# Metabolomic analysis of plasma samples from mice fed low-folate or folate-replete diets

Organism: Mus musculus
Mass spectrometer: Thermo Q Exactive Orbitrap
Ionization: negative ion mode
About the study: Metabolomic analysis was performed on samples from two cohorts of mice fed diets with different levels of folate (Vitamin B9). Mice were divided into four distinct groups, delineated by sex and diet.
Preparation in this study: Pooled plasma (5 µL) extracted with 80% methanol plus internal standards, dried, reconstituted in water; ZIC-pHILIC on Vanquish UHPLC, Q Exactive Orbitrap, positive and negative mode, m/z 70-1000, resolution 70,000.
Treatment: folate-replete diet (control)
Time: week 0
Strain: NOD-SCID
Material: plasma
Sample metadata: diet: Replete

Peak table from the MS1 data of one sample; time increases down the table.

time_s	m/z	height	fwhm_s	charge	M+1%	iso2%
530	347.076	1.1e5	10	-	-	-
530	424.069	9.0e4	8	-	-	-
530	143.072	8.5e4	55	-	-	-
530	217.114	8.5e4	12	-	-	-
530	175.829	7.7e4	8	-	-	-
530	361.975	6.2e4	17	-	-	-
530	202.073	4.5e4	15	-	-	-
531	134.895	3.1e5	30	-	-	-
531	173.010	2.5e5	6	-	-	-
531	215.118	2.3e5	13	-	-	-
531	173.830	1.8e5	8	-	-	-
531	214.952	1.4e5	20	-	-	-
531	169.087	7.1e4	27	-	-	-
531	164.836	6.7e4	12	-	-	-
531	218.811	6.1e4	7	-	-	-
531	163.025	4.0e4	8	-	-	-
532	306.101	3.8e5	8	-	-	-
532	138.860	2.5e5	20	-	-	-
532	160.842	2.3e5	9	-	-	-
532	74.025	1.2e5	14	-	-	-
532	220.808	7.0e4	20	-	-	-
533	80.965	3.8e5	122	-	-	-
533	195.811	3.3e5	20	-	-	-
533	350.032	9.5e4	5	-	-	-
533	305.104	7.2e4	8	-	-	-
534	199.805	2.5e5	13	-	-	-
534	83.014	1.1e5	14	-	-	-
534	214.018	9.1e4	18	-	-	-
536	178.816	1.0e5	14	-	-	-
536	159.067	9.3e4	22	-	-	-
536	271.103	7.2e4	9	-	-	-
536	427.127	6.6e4	9	-	-	-
536	205.160	5.9e4	34	-	-	-
536	274.105	4.9e4	13	-	-	-
537	298.115	2.8e5	14	-	-	-
537	316.116	1.8e5	12	-	-	-
537	226.049	1.7e5	12	-	-	-
537	166.039	1.1e5	8	-	-	-
537	152.996	9.4e4	10	-	-	-
537	554.213	8.5e4	7	-	-	-
537	324.083	8.2e4	15	-	-	-
537	302.102	4.7e4	10	-	-	-
537	280.237	4.2e4	46	-	-	-
537	153.092	4.2e4	9	-	-	-
537	196.073	4.0e4	12	-	-	-
538	188.021	3.6e5	12	-	-	-
538	328.117	2.1e5	13	-	-	-
538	155.060	2.0e5	14	-	-	-
538	385.117	1.4e5	27	-	-	-
538	195.042	1.2e5	6	-	-	-
538	411.166	1.0e5	8	-	-	-
538	110.072	1.0e5	17	-	-	-
538	136.052	9.9e4	9	-	-	-
538	401.076	9.2e4	23	-	-	-
538	303.125	9.1e4	8	-	-	-
538	436.160	8.2e4	12	-	-	-
538	152.044	7.8e4	14	-	-	-
538	78.959	7.6e4	10	-	-	-
538	393.102	6.5e4	25	-	-	-
538	250.145	4.9e4	18	-	-	-
538	192.989	4.7e4	10	-	-	-
538	120.070	4.7e4	18	-	-	-
538	180.813	4.3e4	10	-	-	-
538	118.041	4.3e4	24	-	-	-
539	387.166	4.4e5	8	1	17	-
539	439.149	4.1e5	13	1	21	-
539	177.041	2.1e5	10	-	-	-
539	137.036	1.7e5	15	-	-	-
539	190.018	1.4e5	12	-	-	-
539	162.077	1.2e5	16	-	-	-
539	154.069	1.2e5	13	-	-	-
539	205.036	1.1e5	10	-	-	-
539	847.597	1.1e5	238	-	-	-
539	161.009	1.1e5	18	-	-	-
539	479.089	5.1e4	8	-	-	-
539	340.126	5.1e4	16	-	-	-
539	85.010	5.0e4	12	-	-	-
539	251.953	5.0e4	8	-	-	-
540	283.114	3.3e5	9	-	-	-
540	334.126	2.4e5	22	1	17	-
540	212.021	2.0e5	20	-	-	-
540	299.025	1.6e5	8	-	-	-
540	112.052	1.5e5	13	-	-	-
540	341.151	1.4e5	10	-	-	-
540	807.202	1.1e5	13	-	-	-
540	399.096	1.0e5	6	-	-	-
540	377.003	9.0e4	6	-	-	-
540	316.125	5.4e4	10	-	-	-
540	211.084	4.6e4	7	-	-	-
541	162.070	2.5e5	15	-	-	-
541	212.066	1.6e5	12	-	-	-
541	563.166	8.4e4	12	-	-	-
541	571.151	7.9e4	13	-	-	-
541	461.078	5.2e4	9	-	-	-
541	366.919	5.1e4	23	-	-	-
541	170.119	4.8e4	12	-	-	-
541	245.044	4.5e4	6	-	-	-
541	217.047	4.1e4	7	-	-	-
543	189.089	4.4e5	13	-	-	-
543	352.094	4.0e5	10	-	-	-
